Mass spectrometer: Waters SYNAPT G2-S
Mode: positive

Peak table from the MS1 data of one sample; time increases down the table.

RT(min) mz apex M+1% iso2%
12.13 802.639 4.3e2 - -
12.13 715.484 4.1e2 - -
12.13 488.394 4.1e2 - -
12.13 921.716 4.1e2 - -
12.14 832.685 8.8e2 - -
12.14 462.291 6.3e2 - -
12.14 775.619 5.6e2 - -
12.14 766.690 5.5e2 - -
12.14 903.721 4.8e2 - -
12.14 701.526 4.5e2 - -
12.14 871.742 4.4e2 - -
12.14 859.703 4.3e2 - -
12.14 829.649 4.2e2 - -
12.16 835.754 4.7e2 - -
12.16 819.671 4.1e2 - -
12.16 684.575 4.0e2 - -
12.18 820.734 9.0e2 - -
12.18 841.668 8.0e2 - -
12.18 667.454 6.2e2 52 -
12.18 787.620 5.2e2 - -
12.18 858.689 4.6e2 - -
12.18 844.677 4.5e2 - -
12.19 733.531 6.9e2 - -
12.19 363.310 4.2e2 - -
12.21 787.585 4.7e2 68 -
12.21 614.483 4.6e2 - -
12.21 696.588 4.4e2 - -
12.21 790.579 4.3e2 - -
12.21 1096.839 4.0e2 - -
12.23 626.659 4.7e3 46 9
12.23 843.681 1.5e3 - -
12.23 654.602 6.9e2 - -
12.23 827.625 5.7e2 - -
12.23 917.700 4.7e2 - -
12.23 473.307 4.4e2 - -
12.25 539.382 1.2e3 - -
12.25 803.651 9.4e2 - -
12.25 821.740 5.9e2 - -
12.25 832.675 5.8e2 - -
12.25 827.704 5.8e2 - -
12.25 677.475 5.6e2 - -
12.25 792.708 5.0e2 - -
12.25 859.698 4.0e2 - -
12.26 523.410 8.4e2 - -
12.26 577.335 6.2e2 - -
12.26 856.687 5.1e2 - -
12.26 825.696 4.5e2 - -
12.26 705.538 4.4e2 - -
12.28 845.692 4.6e2 - -
12.28 511.323 4.4e2 - -
12.30 870.698 7.7e2 - -
12.30 506.320 5.5e2 - -
12.30 785.569 5.3e2 53 -
12.31 689.472 7.7e2 - -
12.31 733.531 5.7e2 - -
12.31 512.378 4.6e2 - -
12.31 665.388 4.5e2 - -
12.31 557.408 4.0e2 - -
12.33 536.164 3.6e3 - -
12.33 537.165 2.4e3 45 -
12.33 815.661 6.7e2 - -
12.33 858.699 6.3e2 - -
12.33 770.558 6.0e2 - -
12.33 815.716 5.2e2 - -
12.33 281.051 4.9e2 - -
12.35 810.760 8.0e2 - -
12.35 841.680 4.7e2 - -
12.35 858.710 4.5e2 - -
12.37 748.551 4.8e2 - -
12.37 690.482 4.6e2 - -
12.37 621.450 4.5e2 - -
12.39 820.736 9.8e2 - -
12.39 834.754 8.9e2 - -
12.39 919.712 7.1e2 58 -
12.39 849.771 6.3e2 56 -
12.39 842.671 6.2e2 - -
12.39 365.136 6.0e2 - -
12.39 577.442 5.7e2 - -
12.39 815.636 5.5e2 - -
12.39 813.590 5.4e2 - -
12.39 720.529 4.9e2 - -
12.39 754.686 4.7e2 - -
12.39 628.547 4.0e2 - -
12.41 705.503 8.5e2 55 -
12.41 689.475 6.1e2 - -
12.41 626.665 4.7e2 - -
12.41 761.598 4.6e2 - -
12.43 817.665 1.5e3 48 -
12.43 533.311 7.4e2 - -
12.43 476.409 6.2e2 - -
12.43 492.380 4.2e2 - -
12.45 649.479 1.2e3 37 -
12.45 855.682 6.6e2 - -
12.45 829.653 5.4e2 - -
12.45 790.647 5.3e2 50 -
12.45 776.620 4.6e2 - -
12.45 309.278 4.0e2 - -
12.46 806.721 5.4e2 - -
12.46 672.535 4.9e2 - -
12.46 839.709 4.0e2 - -
12.48 826.622 8.2e2 - -
12.48 782.587 5.2e2 - -
12.50 230.248 1.3e3 - -
12.50 633.507 6.7e2 39 -
12.50 701.528 5.2e2 - -
12.50 696.577 4.9e2 - -
12.50 762.572 4.3e2 - -
12.51 550.342 7.3e2 - -
12.51 733.512 5.3e2 - -
12.51 845.689 5.3e2 - -
12.53 717.506 1.0e3 36 -
12.53 827.710 6.1e2 - -
12.53 485.302 6.1e2 - -
12.53 813.597 4.8e2 - -
12.55 820.732 8.8e2 - -
12.55 628.552 6.9e2 - -
12.55 799.681 5.8e2 - -
12.55 839.285 5.2e2 - -
12.55 510.328 4.5e2 - -
12.55 859.699 4.5e2 - -
12.55 820.645 4.5e2 - -
12.55 824.766 4.4e2 - -
12.57 401.237 1.1e3 - -
12.57 638.482 7.2e2 - -
12.57 801.637 7.0e2 - -
12.57 689.486 6.2e2 - -
12.57 701.533 5.1e2 - -
12.57 731.516 4.3e2 - -
12.57 482.405 4.2e2 - -
12.58 719.519 1.0e3 - -
12.58 732.513 8.4e2 - -
12.58 537.486 6.5e2 - -
12.58 870.742 4.4e2 - -
12.58 792.593 4.3e2 - -
12.58 875.788 4.2e2 - -
12.58 787.620 4.0e2 - -
12.60 780.587 7.7e2 93 -
12.60 698.590 5.7e2 - -
12.60 827.631 5.1e2 - -
12.60 703.548 4.9e2 - -
12.60 731.575 4.5e2 - -
12.62 815.650 1.0e3 - -
12.62 780.596 8.0e2 90 -
12.62 919.713 5.4e2 - -
12.62 1084.806 5.3e2 - -
12.62 549.484 5.2e2 - -
12.62 535.470 5.2e2 - -
12.62 792.703 4.6e2 - -
12.62 826.631 4.2e2 - -
12.63 848.767 9.2e2 - -
12.63 795.724 7.0e2 - -
12.63 801.696 6.6e2 - -
12.63 743.521 4.3e2 - -
12.66 831.681 1.3e3 54 -
12.66 327.253 9.5e2 - -
12.66 811.757 7.8e2 - -
12.66 780.704 7.2e2 50 -
12.66 809.740 7.1e2 - -
12.66 700.570 6.9e2 - -
12.66 874.783 6.5e2 - -
12.66 1041.791 6.2e2 - -
12.66 740.677 5.8e2 - -
12.66 705.511 5.7e2 - -
12.66 694.555 5.4e2 - -
12.66 775.612 5.2e2 - -
12.66 867.684 4.8e2 - -
12.66 801.625 4.5e2 - -
12.66 393.298 4.1e2 - -
12.66 901.802 4.0e2 - -
12.68 815.707 6.5e2 66 -
12.68 754.691 4.5e2 - -
12.68 719.508 4.5e2 - -
12.68 635.487 4.2e2 - -
12.70 489.285 7.2e2 - -
12.70 835.754 5.1e2 - -
12.70 717.565 4.6e2 - -
12.70 726.542 4.5e2 - -
12.71 1040.782 1.1e3 51 -
12.71 841.667 9.8e2 55 -
12.71 869.699 9.1e2 - -
12.71 816.583 6.0e2 - -
12.71 549.488 5.4e2 - -
12.71 900.796 5.0e2 - -
12.71 1014.764 4.9e2 - -
12.71 783.605 4.3e2 - -
12.73 970.733 7.0e2 85 -
12.73 720.521 5.5e2 - -
12.73 712.600 5.3e2 - -
12.73 621.365 5.2e2 - -
12.73 921.717 4.7e2 - -
12.73 728.603 4.1e2 - -
12.75 733.540 9.1e2 - -
12.75 357.211 8.9e2 - -
12.75 768.706 6.8e2 - -
12.75 715.493 6.6e2 - -
12.75 732.499 5.1e2 - -
12.75 395.168 5.1e2 - -
12.75 770.561 4.8e2 63 -
12.75 841.723 4.8e2 - -
12.75 727.535 4.8e2 - -
